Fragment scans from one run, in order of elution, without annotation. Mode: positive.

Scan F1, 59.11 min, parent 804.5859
mz,intensity
418.3065,22
415.3191,48
390.2751,16
389.3034,12
387.2878,100
320.3301,12
184.0728,22
133.1007,12
131.0850,11
121.1007,12
119.0851,13
95.0849,15
93.0693,11
91.0536,12

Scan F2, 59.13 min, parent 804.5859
mz,intensity
786.6531,28
746.6487,5
663.6350,14
619.5805,9
444.3203,14
418.9849,4
418.3102,100
416.3380,13
415.3611,26
390.2962,72
389.4768,6
387.3115,34
361.3054,2
292.3237,3

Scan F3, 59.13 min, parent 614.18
mz,intensity
404.9781,47
359.0638,61
358.0666,46
357.0659,100
301.0579,42
287.0056,99
286.0083,37
285.0087,47
283.0472,55
268.9950,54
223.0799,56
221.0834,63
151.0409,41
149.0442,65

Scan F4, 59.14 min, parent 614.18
mz,intensity
597.0162,9
595.8185,3
581.0921,11
375.1289,4
373.0918,5
359.0565,61
358.0741,54
357.0854,100
356.1174,30
355.0870,21
283.0335,6
269.0387,3
223.0497,4
221.0701,3

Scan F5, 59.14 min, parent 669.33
mz,intensity
613.4355,64
595.4244,4
557.3727,77
539.3616,4
501.3102,7
340.0030,11
312.2966,26
311.2930,92
284.2649,19
283.2620,100
111.1161,3
109.1006,4
97.1006,4
95.0851,5

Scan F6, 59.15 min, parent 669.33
mz,intensity
652.4058,20
651.7823,25
650.7520,8
613.4885,100
611.7177,3
557.4516,9
552.7290,2
339.9767,10
312.2911,12
311.3058,46
295.2405,23
284.3208,7
283.2808,41

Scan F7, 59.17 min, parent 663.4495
mz,intensity
607.3887,22
551.3265,76
495.2635,100
439.2014,14

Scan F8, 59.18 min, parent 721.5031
mz,intensity
607.3959,3
581.5385,16
578.3705,2
551.3239,5
448.9468,3
186.0777,6
185.0762,23
184.0725,100
145.0972,2
139.1400,2
138.9442,2
133.1258,2
118.8892,2
102.9133,2

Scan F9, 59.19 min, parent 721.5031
mz,intensity
705.6032,3
704.8337,3
663.4444,59
607.4515,3
581.6006,100
580.6519,48
579.6755,13
186.0168,2
185.0635,11
184.0746,50

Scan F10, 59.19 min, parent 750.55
mz,intensity
732.7747,17
707.6813,34
664.4918,11
663.4868,54
651.7045,11
609.6968,100
608.7160,44
607.7094,41
606.8478,14
390.3741,73
387.3771,32
364.3068,70
361.2844,27
184.1535,23

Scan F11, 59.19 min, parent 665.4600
mz,intensity
609.3957,3
553.3332,22
552.3287,9
497.2701,100
496.2670,75
495.2635,13
441.2079,35
440.2045,39
439.1992,11
385.1459,5
384.1426,8
383.1383,5

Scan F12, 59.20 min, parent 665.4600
mz,intensity
609.4875,100
608.6675,33
553.4139,13
552.4647,6

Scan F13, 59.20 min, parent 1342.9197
mz,intensity
1325.6384,72
1298.8707,15
1167.0126,37
789.6317,22
788.6797,26
775.4166,24
773.4844,18
686.5126,18
664.3239,29
663.5140,100
624.3109,41
608.5326,48
495.2536,17
456.2348,15

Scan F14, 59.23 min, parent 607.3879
mz,intensity
551.3266,17
495.2635,100
439.2013,36
383.1390,6

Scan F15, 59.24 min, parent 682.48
mz,intensity
665.5983,100
664.8063,60
663.6713,8
647.7299,9
646.8526,9
640.6918,12
626.5222,12
624.2557,10
622.5498,10
608.6696,9
454.5000,8
409.2401,12
285.2384,12
271.2600,15

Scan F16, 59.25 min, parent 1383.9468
mz,intensity
1366.1016,55
1263.9404,18
1170.8267,17
816.7715,56
815.7717,100
815.0704,22
788.6969,20
760.9401,10
657.3027,10
579.8323,12
578.5603,12
465.3271,23
431.2997,12
349.4232,13

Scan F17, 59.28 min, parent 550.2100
mz,intensity
369.1202,27
355.0686,10
299.0605,13
295.1019,34
281.0500,21
265.2708,14
264.2676,14
239.0941,28
225.0421,25
221.0836,100
207.0316,12
149.0443,22
147.0649,9
95.0849,3

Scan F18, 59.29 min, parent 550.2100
mz,intensity
533.1121,100
531.5468,11
517.1326,4
443.0853,23
369.1195,31
295.0818,19
265.2767,5
264.2812,4
239.0802,3
221.0791,32

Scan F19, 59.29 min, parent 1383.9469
mz,intensity
1310.2665,23
1021.7232,56
1020.7250,100
980.7809,22
914.3204,24
843.4699,21
820.0391,23
762.1291,21
527.9255,23
344.2928,22
227.8030,24
220.2489,22
108.0040,26
99.0924,25

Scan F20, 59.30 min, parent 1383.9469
mz,intensity
1368.1514,4
1341.1147,4
1329.7990,4
1184.0000,46
1182.9835,71
1125.0154,3
1021.9717,30
1020.8726,100
1019.8446,5
861.5875,4
822.3384,3
820.6808,3
789.0548,5
712.2487,3

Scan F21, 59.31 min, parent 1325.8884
mz,intensity
663.5295,100
607.4376,33
551.3847,24
495.2986,24
439.2152,6

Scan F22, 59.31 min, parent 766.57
mz,intensity
748.5980,22
625.5765,9
611.5352,3
512.3265,2
406.3216,11
404.3405,6
403.3508,2
390.2681,13
389.2884,43
378.2994,100
376.2800,2
364.3586,6
361.2991,2

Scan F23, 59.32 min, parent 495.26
mz,intensity
495.2648,100
441.2085,2
440.2057,29
439.2022,96
384.1437,11
383.1401,44
327.0775,8

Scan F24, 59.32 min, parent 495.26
mz,intensity
439.7641,100
439.1294,66
384.2277,18

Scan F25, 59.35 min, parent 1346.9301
mz,intensity
1328.7958,12
1143.8695,100
1143.1458,52
981.8602,36
981.1368,21
938.9987,7
860.8257,10
820.0421,26
818.8201,8
657.7287,52
656.6000,18
639.6833,13
638.7480,24
627.5991,9

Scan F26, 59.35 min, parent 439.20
mz,intensity
439.2020,100
384.1432,17
383.1397,96
328.0809,5
327.0774,35

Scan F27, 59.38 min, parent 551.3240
mz,intensity
496.2670,100
495.2641,21
440.2046,73
439.2013,28
384.1425,20
383.1391,13
328.0804,3
327.0763,3

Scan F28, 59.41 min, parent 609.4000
mz,intensity
609.3954,16
553.3325,78
552.3290,18
497.2695,100
496.2670,51
495.2645,5
441.2074,10
440.2037,9
327.0484,2

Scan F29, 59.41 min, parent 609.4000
mz,intensity
591.7023,2
577.1642,2
553.3870,100
552.4517,24
551.7057,3
497.3427,7
496.3389,4
371.2020,3
355.1128,49
281.0824,2

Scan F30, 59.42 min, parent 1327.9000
mz,intensity
665.5099,52
664.4825,100
663.4846,54
609.4651,15
608.4266,29
607.4265,25
553.3416,8
552.3287,23
551.3051,15
497.2595,7
496.3492,24
495.2769,23
440.2625,4
439.2933,5

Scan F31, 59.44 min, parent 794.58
mz,intensity
776.8039,3
751.7147,14
750.6472,4
735.7151,6
734.6470,4
653.6068,100
652.6447,6
613.7631,5
609.6964,3
405.4429,4
404.4198,4
184.0450,20

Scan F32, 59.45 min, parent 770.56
mz,intensity
629.5472,100
395.3138,2
341.3034,43
332.2933,4
271.2408,3
267.2670,2
205.1943,4
184.0725,12
164.0076,3
95.0848,3

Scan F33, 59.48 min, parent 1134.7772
mz,intensity
1116.8694,100
972.7220,20
954.8445,16
810.8402,4
792.7996,8
648.6638,13
630.6633,62
612.7536,3
264.2092,3

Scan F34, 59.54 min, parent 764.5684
mz,intensity
747.3920,5
746.3774,8
728.8631,3
663.5090,14
623.5466,4
602.6185,4
584.6108,13
579.4844,66
404.3627,25
378.4173,4
361.4373,5
186.2040,5
185.0837,20
184.0336,100

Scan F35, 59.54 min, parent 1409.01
mz,intensity
1316.8904,29
1255.8395,22
1224.4952,22
1068.9482,32
951.1643,40
840.6930,18
791.9437,14
780.5286,13
746.7000,100
735.8556,31
605.5643,38
582.6839,19
567.5446,16
493.6607,15

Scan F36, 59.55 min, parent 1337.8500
mz,intensity
1319.8221,100
1226.5516,27
1175.5795,40
1157.9691,22
1134.9418,35
1116.9410,76
1026.8573,29
973.1575,30
971.9539,34
969.4714,18
772.8524,25
648.8864,18
630.7333,33
310.2829,22

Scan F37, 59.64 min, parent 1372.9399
mz,intensity
1354.6365,35
1317.9163,12
1308.8987,23
1171.0411,7
1138.9878,13
1008.8872,100
1006.5529,11
957.0297,7
794.4493,9
790.4502,15
789.8236,25
788.8359,62
709.6177,9
617.9277,11

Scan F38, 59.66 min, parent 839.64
mz,intensity
821.6715,6
780.6462,4
654.6032,100
653.6210,9
185.1068,10
184.0282,73

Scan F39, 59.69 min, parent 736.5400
mz,intensity
663.4500,4
607.3934,6
551.3220,6
295.3173,2
294.3145,10
292.2992,3
266.2833,45
228.2034,5
227.1998,9
186.0771,10
185.0761,26
184.0727,100

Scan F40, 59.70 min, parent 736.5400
mz,intensity
719.6248,9
718.7259,13
663.4714,100
607.5839,5
595.6226,10
551.6051,11
294.2883,8
284.3238,6
266.2927,35
228.1160,10
227.1930,12
186.0480,6
185.1045,13
184.0376,60

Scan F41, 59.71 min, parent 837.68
mz,intensity
819.7753,28
778.6391,31
777.6802,4
654.6183,6
652.5857,37
651.6194,4
184.0781,100

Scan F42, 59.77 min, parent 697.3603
mz,intensity
680.4147,100
679.5208,24
678.0346,3
340.1423,31
322.7875,7
305.3445,24

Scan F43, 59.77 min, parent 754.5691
mz,intensity
736.6158,21
613.5684,8
392.3040,24
391.3616,42
390.3914,7
364.3037,100
266.3105,4

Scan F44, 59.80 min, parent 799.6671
mz,intensity
782.7567,12
781.7637,4
757.6015,11
659.6171,3
185.0276,11
184.0448,100

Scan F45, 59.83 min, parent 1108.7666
mz,intensity
1091.5829,2
1090.8497,100
946.8064,19
928.8522,18
784.7945,7
766.7586,10
622.6159,12
604.7062,57
586.7358,3
264.3134,3

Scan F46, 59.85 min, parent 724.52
mz,intensity
707.6922,4
706.6135,24
705.7509,3
681.5872,5
668.6075,10
667.7694,5
665.4916,47
664.5234,12
663.5331,9
605.5803,3
583.6366,3
364.2324,100
361.2975,33
311.2589,27

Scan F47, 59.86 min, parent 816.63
mz,intensity
798.6898,3
773.5542,3
631.6036,30
432.3462,15
385.2572,4
186.0448,10
185.0478,23
184.0314,100

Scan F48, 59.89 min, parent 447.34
mz,intensity
307.1820,32
289.0945,100
149.0091,6
141.0974,83
99.1208,19

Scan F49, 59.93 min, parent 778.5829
mz,intensity
760.6816,16
637.6089,5
418.3341,2
393.0249,4
392.3295,100
387.3292,32

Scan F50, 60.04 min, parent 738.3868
mz,intensity
721.7332,27
720.7298,99
719.7725,16
718.6883,15
703.7693,23
695.5872,100
694.8014,26
665.5790,36
664.6104,27
663.5272,52
482.5081,34
378.2663,53
361.3192,17
266.3234,53

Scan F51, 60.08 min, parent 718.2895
mz,intensity
701.6088,2
700.6729,15
699.7063,8
577.5753,100
405.3583,3
393.3655,4
392.3552,3
380.3519,5
379.3658,13
378.3641,9
365.3498,4
364.3793,4
340.2667,3
184.0780,43

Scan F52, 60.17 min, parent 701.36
mz,intensity
684.4456,100
683.8082,92
682.8396,15
681.8945,7
645.7291,7
643.5870,7
641.7403,31
344.1286,6
343.1537,7
342.1171,25
327.3104,11
326.3576,7
325.3895,79
307.3837,12

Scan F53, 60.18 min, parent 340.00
mz,intensity
340.0033,100
276.0415,22
263.0100,1
230.0201,1
218.9842,3
216.9885,1
196.9824,5
168.9875,1
130.9908,14
124.0219,1
121.0187,2
105.0235,1
104.0158,2
91.0081,1

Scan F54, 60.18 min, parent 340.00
mz,intensity
323.3640,14
322.3481,11
276.0865,100
266.2883,6
265.2164,18
262.9551,19
218.9700,17
197.2253,4
168.9606,3
149.1757,8
135.1321,5
124.0717,4
121.1189,8
104.0507,15

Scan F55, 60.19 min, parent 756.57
mz,intensity
738.6171,25
737.6459,4
615.5828,100
394.2842,7
393.3014,33
392.3438,33
391.4159,15
366.2467,31
365.2733,65
364.3341,55
267.3308,2
266.2886,2

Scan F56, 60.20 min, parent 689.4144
mz,intensity
672.7296,7
671.7282,32
670.8426,4
653.9039,3
643.8491,3
633.5454,100
632.9002,10
631.7819,8
631.0830,3
629.7823,4
615.7783,2
577.4628,10
184.0865,2

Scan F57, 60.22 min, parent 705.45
mz,intensity
688.7086,8
687.7267,100
686.7698,25
669.6678,10
649.4012,13
647.7759,16
645.6469,9
617.6734,6
564.6728,26
393.3063,27
392.3329,22
365.2102,7
313.2843,8
184.0141,42

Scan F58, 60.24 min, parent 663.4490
mz,intensity
607.3881,21
551.3260,75
495.2632,100
439.2009,14

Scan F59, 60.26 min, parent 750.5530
mz,intensity
732.7454,67
716.0418,15
707.6313,13
663.6555,75
662.9805,20
609.6922,32
608.6892,11
565.6118,15
390.2658,100
387.3182,26
364.3170,71
361.3057,24
185.1505,11
184.1715,32

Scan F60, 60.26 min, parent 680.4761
mz,intensity
663.5840,84
662.8651,65
645.9105,5
644.6333,5
627.8054,3
624.5566,8
617.7214,3
570.6233,3
550.7485,4
537.4610,9
436.4110,3
323.3583,8
322.0060,4
311.3389,100

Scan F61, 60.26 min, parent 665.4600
mz,intensity
609.3946,27
608.3921,5
553.3327,92
552.3293,38
551.3248,3
497.2697,100
496.2672,68
495.2635,15
441.2086,10
440.2039,11
439.1951,3

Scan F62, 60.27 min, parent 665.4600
mz,intensity
610.1713,2
609.4113,100
608.5932,29
553.3497,12
552.3672,6

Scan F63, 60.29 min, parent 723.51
mz,intensity
706.6193,51
705.6862,43
704.8990,12
667.5759,88
665.6501,11
664.4191,100
599.6031,11
576.6592,10
452.4812,9
373.0916,14
371.2190,12
186.0734,12
185.0229,19
184.1688,48

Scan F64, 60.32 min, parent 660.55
mz,intensity
643.5993,100
642.8370,14
625.5506,17
361.2833,11
339.2940,74
287.2348,10
269.2259,5

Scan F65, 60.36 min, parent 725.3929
mz,intensity
709.6603,15
708.6657,42
707.7261,18
670.5173,13
669.5572,18
667.6357,11
666.5542,10
628.5855,11
627.6393,11
585.5226,13
366.2765,9
365.3270,18
364.2921,100
363.2977,31

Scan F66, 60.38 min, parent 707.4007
mz,intensity
690.2305,100
688.9617,7
688.0610,3
651.4857,6
351.3220,78
333.3164,24
322.0053,84
184.0335,18

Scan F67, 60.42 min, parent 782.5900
mz,intensity
764.6678,25
763.7238,4
723.4568,9
641.6033,100
419.3522,5
418.3489,5
394.2810,4
393.3025,22
392.3007,61
391.3331,82
390.3151,55
365.2745,7
364.2302,7
184.0526,6

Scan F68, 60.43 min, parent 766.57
mz,intensity
748.5928,17
625.5507,9
406.9188,3
406.2899,100
392.2551,6
389.3190,3
378.2799,9
361.2617,22
184.0646,4

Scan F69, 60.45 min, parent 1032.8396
mz,intensity
1000.0454,4
833.8190,4
703.0244,5
635.9648,4
612.4976,4
548.0732,5
438.7870,5
370.4030,33
339.9867,4
337.3080,30
329.8268,4
309.2771,100
281.2464,33
184.9044,4

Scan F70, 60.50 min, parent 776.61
mz,intensity
758.7645,11
734.5763,5
733.5833,83
653.7363,5
652.8367,3
635.6590,16
633.7286,3
591.6142,41
392.2973,24
390.3264,9
387.3437,3
386.3120,4
385.2794,7
184.0589,100

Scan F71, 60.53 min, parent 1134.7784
mz,intensity
1117.7401,2
1116.7672,100
972.7559,21
971.3789,3
954.7396,19
810.6688,6
792.6863,9
687.4624,3
648.6311,9
630.5786,74
612.6348,5
566.6505,2
309.3724,6

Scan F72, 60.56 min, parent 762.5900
mz,intensity
638.6676,4
621.6576,18
620.6956,3
577.6134,24
294.3199,3
292.3069,4
184.9867,6
184.0936,100

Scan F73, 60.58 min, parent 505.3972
mz,intensity
488.4616,24
487.5651,100
486.4324,8
469.5405,12
449.4715,8
407.3412,7
379.4116,7
365.2950,8
337.2584,11
295.3470,8
193.2294,11
151.1676,11
125.0823,8
123.1597,8

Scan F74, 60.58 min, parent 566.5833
mz,intensity
566.5840,100
548.5739,10
314.3036,1
310.3090,14
300.3249,3
296.3299,14
296.2928,1
282.3145,1
267.2671,7
197.1891,1
123.1165,1
109.1006,1
97.1005,1
95.0848,1

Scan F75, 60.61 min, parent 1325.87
mz,intensity
1308.2310,30
1290.3149,6
1081.2273,7
1041.8395,12
788.8538,9
774.8737,9
760.6684,8
713.5807,6
709.5677,6
663.6021,100
607.5758,34
606.9512,8
551.2609,26
495.3702,20

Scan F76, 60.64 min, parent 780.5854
mz,intensity
762.6693,25
639.6226,15
417.4009,4
392.9563,4
392.3284,100
390.3529,55
389.4264,43
364.3335,5
294.3540,2

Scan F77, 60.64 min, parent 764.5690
mz,intensity
295.3173,7
294.3138,6
293.3017,3
292.2993,3
186.0768,8
185.0760,18
184.0724,79
124.9996,2
102.1270,100

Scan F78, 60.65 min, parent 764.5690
mz,intensity
746.6946,5
729.8033,5
721.5427,21
639.7554,4
623.5923,8
584.5511,3
580.1553,7
579.5347,100
577.5432,3
378.2853,5
294.2862,7
186.0958,4
185.1048,18
184.0587,65

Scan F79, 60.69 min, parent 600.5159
mz,intensity
583.5440,2
582.6262,4
439.9899,2
439.3864,78
411.4102,14
383.9915,2
383.3528,100
355.3157,2

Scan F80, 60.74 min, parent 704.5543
mz,intensity
686.6152,15
393.0100,3
392.3035,100
364.3160,3
313.2947,19

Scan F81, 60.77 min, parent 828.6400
mz,intensity
811.7413,2
810.7495,3
785.6343,10
666.6782,5
643.5878,15
309.2659,100
184.0161,74

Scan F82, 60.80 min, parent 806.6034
mz,intensity
418.3060,27
417.3344,64
389.3033,100
320.3299,53
292.2988,36
184.0726,69
121.1006,41
119.0850,32
109.1006,29
107.0850,32
105.0693,30
95.0848,55
93.0692,44
91.0535,35

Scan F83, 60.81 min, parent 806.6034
mz,intensity
788.7306,24
762.6822,3
665.7268,16
444.3835,5
421.4156,3
420.3953,2
418.3769,100
417.4690,27
416.4087,9
391.3886,3
390.3313,61
389.3950,32
364.3339,3
184.0561,2

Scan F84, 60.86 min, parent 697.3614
mz,intensity
680.3328,69
679.7011,19
678.4153,6
340.1170,21
323.2894,100
305.2787,18

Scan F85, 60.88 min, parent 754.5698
mz,intensity
736.5717,17
613.5487,3
392.9573,3
392.2442,100
364.2713,10
363.2856,25

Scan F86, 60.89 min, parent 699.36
mz,intensity
682.4376,52
681.8132,100
680.6632,10
641.7343,15
597.5432,8
552.6187,8
475.4001,15
454.5402,10
440.3994,10
426.4021,15
341.9362,16
340.1735,10
323.3458,60
305.3329,7

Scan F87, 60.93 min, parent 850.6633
mz,intensity
833.7736,3
832.7776,3
791.7423,27
790.9326,2
709.7269,15
667.7150,5
665.6953,4
481.5425,2
255.2553,2
185.0387,3
184.0399,100

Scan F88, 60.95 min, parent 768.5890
mz,intensity
750.6506,32
725.5686,7
709.6337,10
627.7230,66
406.3270,8
405.3756,31
404.3375,4
392.3216,6
391.3484,40
390.3241,23
379.3408,6
378.2907,100
364.2795,70
184.0404,7

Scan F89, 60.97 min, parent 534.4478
mz,intensity
517.4990,21
516.5154,100
506.5856,6
504.5194,5
499.5003,4
498.5814,11
492.6664,4
479.4608,5
476.5536,10
474.5021,8
459.7748,4
446.4482,4
312.3669,12
268.3147,8

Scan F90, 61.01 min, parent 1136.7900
mz,intensity
1119.0177,20
1118.0978,3
1101.9824,3
974.7845,27
956.1898,3
812.7212,25
811.7743,3
651.5633,3
650.6906,100
632.7829,16
631.8388,5
630.7877,6
310.3492,10
309.3284,11

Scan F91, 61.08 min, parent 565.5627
mz,intensity
548.6206,6
547.6240,23
509.3350,3
327.4019,31
310.3445,17
309.3610,100
299.3692,27
282.3302,18

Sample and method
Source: Homo sapiens
MS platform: LTQ Orbitrap Velos
Time: 12 h
Material: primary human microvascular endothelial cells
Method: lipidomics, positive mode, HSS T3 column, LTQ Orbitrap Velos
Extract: MPLEx chloroform phase (lipids)
Treatment: mock infection
Project: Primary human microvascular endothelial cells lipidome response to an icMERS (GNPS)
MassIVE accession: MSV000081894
